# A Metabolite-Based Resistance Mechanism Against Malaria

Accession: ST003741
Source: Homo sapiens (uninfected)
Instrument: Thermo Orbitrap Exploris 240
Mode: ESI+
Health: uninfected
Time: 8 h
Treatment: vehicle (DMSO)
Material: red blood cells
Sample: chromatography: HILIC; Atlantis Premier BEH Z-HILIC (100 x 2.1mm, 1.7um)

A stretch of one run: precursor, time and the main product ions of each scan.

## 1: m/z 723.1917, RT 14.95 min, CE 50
m/e;Relative
78.230;0.61
81.456;0.61
93.295;0.59
94.525;0.58
110.071;0.77
228.431;1.00
489.621;0.60
636.454;0.69

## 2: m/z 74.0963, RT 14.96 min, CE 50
m/e;Relative
46.065;0.11
74.096;1.00

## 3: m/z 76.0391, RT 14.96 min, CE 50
m/e;Relative
56.696;0.68
72.912;0.72
76.039;1.00

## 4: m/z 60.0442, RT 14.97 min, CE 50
m/e;Relative
42.034;0.02
43.018;0.36
60.044;1.00

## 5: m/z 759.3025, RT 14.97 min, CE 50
m/e;Relative
425.301;1.00
574.719;0.93

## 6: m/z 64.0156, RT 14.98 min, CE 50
m/e;Relative
41.382;1.00
51.439;0.88
56.027;0.93

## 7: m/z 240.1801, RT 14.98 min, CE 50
m/e;Relative
63.224;0.98
68.599;0.94
74.872;0.89
128.644;0.85
170.556;1.00

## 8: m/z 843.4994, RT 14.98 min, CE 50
m/e;Relative
843.730;1.00
2073.293;0.78
3421.319;0.88
4867.407;0.93

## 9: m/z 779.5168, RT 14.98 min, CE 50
m/e;Relative
846.015;0.71
4431.957;1.00

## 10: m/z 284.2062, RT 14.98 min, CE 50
m/e;Relative
145.124;0.97
148.095;1.00
199.026;0.88
226.054;0.93

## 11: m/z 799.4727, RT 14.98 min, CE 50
m/e;Relative
404.728;1.00

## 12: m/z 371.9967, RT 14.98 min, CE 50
m/e;Relative
56.760;0.65
56.788;0.59
74.778;0.68
89.665;0.60
104.368;0.60
132.519;0.68
141.257;0.60
178.368;0.76
225.004;0.68
240.026;1.00
281.597;0.76
349.678;0.70
